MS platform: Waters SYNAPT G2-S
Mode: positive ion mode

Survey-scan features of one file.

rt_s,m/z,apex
795,114.029,5.9e2
795,113.971,5.8e2
795,182.779,4.8e2
795,115.829,4.7e2
796,115.730,7.5e2
796,115.661,7.4e2
796,180.505,6.8e2
796,182.183,5.9e2
796,427.233,5.8e2
796,182.716,5.4e2
796,114.043,5.3e2
796,724.335,5.2e2
796,268.300,5.2e2
797,115.619,4.6e2
798,115.291,7.7e2
798,115.667,6.2e2
798,182.698,5.5e2
798,114.262,5.0e2
798,115.629,4.8e2
799,182.838,8.1e2
799,115.871,6.7e2
799,113.999,5.7e2
799,182.629,4.7e2
800,426.737,9.6e2
800,114.108,6.8e2
800,114.100,6.7e2
800,115.859,6.3e2
801,115.735,8.1e2
801,115.793,5.6e2
801,114.023,5.3e2
801,115.239,4.9e2
802,115.717,9.0e2
802,182.170,5.9e2
802,115.841,5.7e2
802,180.465,5.4e2
803,114.089,5.9e2
804,180.399,7.5e2
804,182.740,5.4e2
804,182.226,4.8e2
805,182.704,5.9e2
805,182.125,4.8e2
806,115.763,5.7e2
806,182.834,4.7e2
808,114.055,9.3e2
808,115.558,5.9e2
808,182.680,4.8e2
809,236.149,4.6e2
810,182.811,8.0e2
810,115.348,5.3e2
810,724.338,4.7e2
811,259.117,5.7e2
812,182.602,6.4e2
812,115.710,5.0e2
813,115.775,6.4e2
813,114.145,5.9e2
813,115.885,5.2e2
813,182.803,5.0e2
814,114.064,9.0e2
814,114.097,7.9e2
814,115.409,6.1e2
814,115.312,4.9e2
815,115.721,7.2e2
815,573.190,5.1e2
816,182.669,5.4e2
816,115.798,4.9e2
817,115.423,6.2e2
817,182.063,5.1e2
818,685.201,1.6e3
818,115.766,4.7e2
819,115.737,4.7e2
820,299.110,1.7e3
820,487.156,7.7e2
820,810.377,7.5e2
820,115.745,5.9e2
821,115.591,4.9e2
823,315.083,1.5e3
823,180.429,4.7e2
828,227.111,4.7e2
829,283.128,7.8e2
830,254.102,8.1e2
830,236.149,4.8e2
831,100.076,2.4e3
831,126.055,8.0e2
831,117.102,7.0e2
833,136.062,1.0e3
835,156.065,5.3e2
835,799.245,5.2e2
837,837.225,4.9e2
839,688.197,9.2e2
840,780.149,4.6e2
841,459.475,1.4e3
841,763.223,6.7e2
842,487.506,1.5e3
842,779.149,4.6e2
844,240.268,1.6e3
845,279.093,6.3e2
847,516.540,6.4e2
847,838.234,4.8e2
850,341.018,1.3e3
851,429.087,5.9e2
853,542.563,5.6e2
854,207.032,5.0e2
854,357.067,4.9e2
855,415.036,9.0e2
855,266.999,6.0e2
855,516.545,5.3e2
856,281.051,1.6e3
859,356.070,6.8e2
860,570.596,1.1e3
865,808.736,5.0e2
866,268.978,4.7e2
866,542.568,4.7e2
868,355.070,1.9e3
868,429.091,6.2e2
870,836.236,1.3e3
870,326.966,7.4e2
870,822.757,6.9e2
870,810.750,6.1e2
870,523.600,4.7e2
873,835.224,6.2e2
873,571.601,5.4e2
873,796.739,5.0e2
874,416.036,4.8e2
875,522.596,1.3e3
875,848.769,5.8e2
876,822.749,6.2e2
880,705.131,6.5e2
890,689.197,5.5e2
891,836.236,1.1e3
893,614.181,6.3e2
893,528.512,4.7e2
894,779.148,7.2e2
894,503.106,5.2e2
896,578.660,5.4e2
896,665.581,5.3e2
899,401.216,5.6e2
900,763.215,6.1e2
909,279.093,8.7e2
921,194.154,6.2e2
922,762.217,1.7e3
922,423.198,7.4e2
922,614.177,6.4e2
929,503.108,5.1e2
932,530.526,4.8e2
937,706.129,5.6e2
938,688.198,1.4e3
940,780.145,7.9e2
944,356.074,5.2e2
949,402.410,5.3e2
950,266.999,4.9e2
953,366.409,5.0e2
955,297.145,4.7e2
959,780.141,4.7e2
959,429.091,4.6e2
962,519.138,4.8e2
967,781.148,8.1e2
970,613.182,2.0e3
970,538.162,1.1e3
971,536.164,2.6e3
977,357.066,5.7e2
977,401.216,5.2e2
978,258.281,5.5e2
979,194.154,6.9e2
979,356.070,6.8e2
979,376.357,5.4e2
980,836.236,1.4e3
980,212.237,6.0e2
981,707.128,8.0e2
981,389.396,6.1e2
982,537.165,1.5e3
983,530.527,6.3e2
983,516.543,6.2e2
984,708.124,4.9e2
989,762.208,6.4e2
991,285.334,9.7e2
991,689.198,6.8e2
991,124.087,6.6e2
994,169.134,6.9e2
995,570.597,6.4e2
998,632.109,4.7e2
999,538.167,8.4e2
999,516.540,6.3e2
1000,503.106,6.8e2
1000,528.512,4.8e2
1002,335.342,4.8e2
1006,258.279,5.8e2
1008,633.115,4.8e2
1008,522.596,4.7e2
1010,182.190,5.9e2
1012,209.171,5.2e2
1012,429.088,4.8e2
1013,221.084,4.7e2
1016,269.303,7.8e2
1016,708.128,6.1e2
1018,688.199,1.3e3
1018,632.113,5.9e2
1029,799.251,1.2e3
1031,389.397,6.5e2
1032,782.145,6.6e2
1034,519.138,4.7e2
1035,614.180,8.5e2
1036,781.149,1.6e3
1036,516.538,6.1e2
1037,487.506,1.9e3
1037,530.526,6.5e2
1037,240.232,5.5e2
1038,631.112,1.4e3
1039,779.150,2.5e3
1039,230.248,9.7e2
1039,528.512,4.9e2
1040,281.089,4.8e2
1042,178.874,7.6e2
1042,226.180,7.3e2
1042,460.479,5.8e2
1043,160.902,1.1e3
1043,474.465,4.8e2
1043,181.170,4.6e2
1044,783.150,5.6e2
1044,689.194,4.6e2
1045,130.159,1.0e3
1045,632.113,9.7e2
1045,633.112,7.6e2
1045,182.191,6.5e2
1047,708.130,8.7e2
1047,139.915,7.0e2
1048,530.530,6.5e2
1048,111.092,6.0e2
1048,557.095,4.7e2
1050,570.595,5.4e2
1050,341.021,5.0e2
1052,422.471,5.1e2
1063,762.212,6.2e2
1067,836.245,5.3e2
1068,802.246,7.1e2
1072,799.248,2.4e3
1072,402.409,5.4e2
1082,633.111,7.3e2
1084,709.131,4.6e2
1089,783.147,5.7e2
1093,614.179,5.1e2
1096,706.131,1.9e3
1097,709.128,5.1e2
1101,171.098,5.6e2
1104,783.139,5.9e2
1105,781.149,1.9e3
1105,707.129,1.6e3
1111,312.363,5.1e2
1113,782.148,1.0e3
1114,516.540,6.4e2
1114,392.905,4.6e2
1115,139.915,5.6e2
1115,376.930,5.0e2
1116,278.952,8.8e2
1116,136.940,6.0e2
1117,171.098,6.8e2
1120,125.025,1.2e3
1120,226.009,6.8e2
1120,709.132,4.6e2
1121,144.032,9.9e2
1122,530.525,4.6e2
1125,143.038,6.2e2
1125,114.893,5.5e2
1127,613.185,7.7e2
1127,285.044,4.8e2
1128,126.022,1.2e3
1128,439.172,1.1e3
1128,227.007,6.1e2
1128,570.595,5.5e2
1129,112.896,1.1e3
1129,503.107,5.6e2
1129,294.928,5.0e2
1130,143.031,2.3e3
1130,530.529,6.2e2
1132,226.012,5.6e2
1135,225.009,1.2e3
1135,176.876,6.8e2
1135,836.228,4.6e2
1138,782.155,4.7e2
1140,800.254,1.0e3
1140,241.273,7.3e2
1142,836.238,6.9e2
1143,762.207,5.2e2
1144,802.250,5.2e2
1145,836.231,6.2e2
1151,762.229,4.9e2
1152,537.165,8.5e2
1155,262.981,4.6e2
1156,301.018,6.1e2
1156,782.151,5.9e2
1157,360.956,4.7e2
1158,143.040,5.5e2
1158,130.159,4.8e2
1158,423.195,4.8e2
1161,762.217,9.7e2
1164,101.008,6.5e2
1166,241.988,1.1e3
1166,226.180,4.6e2
1167,278.950,4.9e2
1169,158.012,1.6e3
1169,322.989,7.6e2
1170,194.154,4.9e2
1171,278.954,6.4e2
1171,398.975,5.0e2
1174,257.967,6.7e2
1175,242.985,9.8e2
1175,420.968,5.2e2
1175,762.227,4.7e2
1176,171.150,8.5e2
1176,341.017,5.8e2
1177,366.409,4.9e2
1179,414.953,6.9e2
1179,301.020,4.9e2
1186,214.954,5.2e2
1188,338.967,1.2e3
1196,801.254,8.2e2
1196,436.943,5.6e2
1198,144.032,5.7e2
1202,159.008,1.8e3
1204,761.223,1.5e3
1204,801.237,7.7e2
1207,341.018,5.6e2
1211,836.237,7.0e2
1211,242.985,6.0e2
1211,262.980,5.5e2
1212,402.408,5.7e2
1213,322.989,4.8e2
1221,130.159,4.6e2
1223,802.246,6.5e2
1223,782.153,5.1e2
1225,707.129,9.8e2
1227,140.002,2.5e3
1229,801.237,5.3e2
1229,763.217,4.8e2
1231,779.149,1.7e3
1231,376.932,4.9e2
1232,688.192,7.6e2
1237,102.968,6.3e2
1244,570.596,7.3e2
1244,389.397,5.4e2
1245,762.213,8.9e2
1246,360.959,5.2e2
1246,365.156,4.6e2
1251,530.528,5.3e2
1251,528.513,5.1e2
1252,257.967,5.7e2
1253,631.112,4.7e2
1255,516.540,6.9e2
1260,708.129,6.4e2
1260,278.954,4.5e2
1264,538.162,5.9e2
1265,835.238,1.5e3
1266,688.198,8.8e2
1266,188.176,6.1e2
1268,762.217,8.9e2
1269,707.129,1.0e3
1270,761.207,6.5e2
1270,402.409,5.4e2
1272,613.185,7.2e2
1273,139.915,4.7e2
1274,780.150,1.2e3
1276,762.209,5.6e2
1278,182.190,5.3e2
1279,687.209,9.5e2
1279,389.396,5.1e2
1287,781.148,1.2e3
1287,785.229,5.0e2
1287,802.252,4.8e2
1292,338.967,6.3e2
1293,781.157,6.8e2
1295,460.477,6.7e2
1296,613.186,4.9e2
1298,613.180,7.7e2
1300,836.232,6.9e2
1300,835.248,6.7e2
1303,538.163,5.1e2
1305,688.204,6.3e2
1308,708.129,5.8e2
1312,341.020,4.6e2
1314,836.238,6.6e2
1321,782.149,7.1e2
1321,363.372,5.2e2
1324,528.510,5.2e2
1328,194.152,5.2e2
1329,389.396,4.7e2
1330,836.231,6.6e2
1331,294.928,4.7e2
1335,762.223,5.5e2
1347,460.478,4.8e2
1354,782.146,5.7e2
1354,762.226,4.8e2
1375,708.130,5.2e2
1377,836.243,6.1e2
1378,688.203,7.2e2
1379,516.540,7.6e2
1384,401.216,4.8e2
1385,688.197,8.5e2
1387,836.236,7.9e2
1395,785.225,4.6e2
1396,613.187,5.6e2
1397,782.148,6.9e2
